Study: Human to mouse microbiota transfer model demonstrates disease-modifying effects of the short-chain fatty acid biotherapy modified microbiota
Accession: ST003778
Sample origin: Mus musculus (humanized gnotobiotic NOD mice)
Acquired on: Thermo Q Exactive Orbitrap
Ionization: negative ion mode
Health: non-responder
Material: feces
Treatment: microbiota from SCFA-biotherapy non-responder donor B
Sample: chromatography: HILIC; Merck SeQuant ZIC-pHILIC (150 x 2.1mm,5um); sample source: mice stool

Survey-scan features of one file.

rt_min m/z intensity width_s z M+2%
12.25 353.147 3.4e5 20 - -
12.26 215.033 9.1e5 18 - -
12.26 370.081 4.2e5 17 - -
12.26 302.045 3.6e5 17 - -
12.26 356.058 2.7e5 18 - -
12.26 284.125 2.6e5 16 - -
12.28 204.052 7.4e5 38 - -
12.28 569.114 5.2e5 19 - -
12.28 315.084 4.3e5 22 - -
12.28 385.092 3.8e5 9 - -
12.28 387.079 3.3e5 15 - -
12.28 450.162 3.3e5 100 - -
12.28 448.240 2.8e5 14 - -
12.28 326.088 2.8e5 28 - -
12.29 316.066 1.2e6 22 - -
12.29 372.224 1.0e6 15 - -
12.29 293.069 7.9e5 15 - -
12.29 276.081 4.4e5 17 - -
12.29 223.082 3.0e5 36 - -
12.31 258.061 4.8e5 61 - -
12.31 333.146 4.5e5 16 - -
12.31 272.125 2.9e5 17 - -
12.31 226.035 2.8e5 30 - -
12.32 386.240 1.0e6 15 - -
12.32 171.041 7.4e5 18 - -
12.32 289.105 6.0e5 41 - -
12.32 205.083 5.1e5 29 - -
12.32 410.045 3.8e5 52 - -
12.32 143.046 3.5e5 15 - -
12.34 239.115 1.0e6 17 - -
12.34 381.028 8.2e5 20 - -
12.34 259.071 4.5e5 16 - -
12.34 233.078 4.3e5 14 - -
12.34 87.008 3.2e5 9 - -
12.34 345.214 2.8e5 34 - -
12.35 160.061 1.7e6 27 - -
12.35 122.085 1.5e6 16 - -
12.35 209.012 6.5e5 15 - -
12.35 383.024 4.0e5 22 - -
12.37 387.141 4.8e5 30 - -
12.37 533.067 4.4e5 15 - -
12.37 398.131 3.8e5 11 - -
12.38 263.056 2.1e6 15 - -
12.38 240.087 3.9e5 54 - -
12.40 200.056 2.6e6 19 - -
12.40 254.078 1.2e6 21 - -
12.40 218.067 1.1e6 19 - -
12.40 431.024 5.2e5 56 - -
12.40 185.093 3.7e5 29 - -
12.40 385.023 3.0e5 25 - -
12.40 268.045 2.5e5 17 - -
12.41 166.957 2.4e6 112 - -
12.41 512.089 7.4e5 15 - -
12.41 309.061 3.6e5 12 - -
12.43 255.039 8.3e5 14 - -
12.43 315.119 4.5e5 25 - -
12.43 220.073 2.8e5 24 - -
12.43 417.160 2.7e5 25 - -
12.43 210.077 2.6e5 31 - -
12.44 152.986 4.1e5 13 - -
12.44 396.129 3.3e5 42 - -
12.44 364.124 2.8e5 13 - -
12.46 320.099 1.5e6 33 - -
12.46 216.099 1.4e6 23 - -
12.46 401.168 9.3e5 42 - -
12.46 397.160 5.3e5 29 - -
12.46 87.009 3.8e5 10 - -
12.46 387.112 2.9e5 58 - -
12.47 202.072 2.6e6 35 - -
12.47 187.109 1.8e6 15 - -
12.47 242.067 6.4e5 81 - -
12.47 259.082 5.1e5 20 - -
12.49 278.088 9.6e5 25 1 -
12.49 228.099 9.2e5 19 - -
12.49 137.036 5.4e5 24 - -
12.49 470.265 4.6e5 38 - -
12.49 264.060 3.8e5 17 - -
12.49 338.110 3.5e5 20 - -
12.49 203.997 3.3e5 15 - -
12.49 208.047 2.9e5 11 - -
12.49 201.060 2.6e5 15 - -
12.50 180.078 1.7e6 22 1 -
12.50 150.042 4.7e5 18 - -
12.50 239.103 3.4e5 20 - -
12.50 197.056 2.8e5 14 - -
12.52 245.067 1.5e6 40 - -
12.52 233.103 8.3e5 42 - -
12.52 136.088 8.3e5 24 - -
12.52 185.012 5.4e5 15 - -
12.52 217.036 5.2e5 15 - -
12.52 222.008 3.3e5 17 - -
12.52 217.119 2.6e5 18 - -
12.53 361.126 9.5e5 38 - -
12.53 242.114 6.1e5 19 - -
12.53 281.126 3.8e5 16 - -
12.53 341.147 3.5e5 24 - -
12.53 244.021 2.7e5 25 - -
12.55 200.068 1.8e6 20 - -
12.55 191.020 1.3e6 15 - -
12.55 321.082 1.2e6 31 1 -
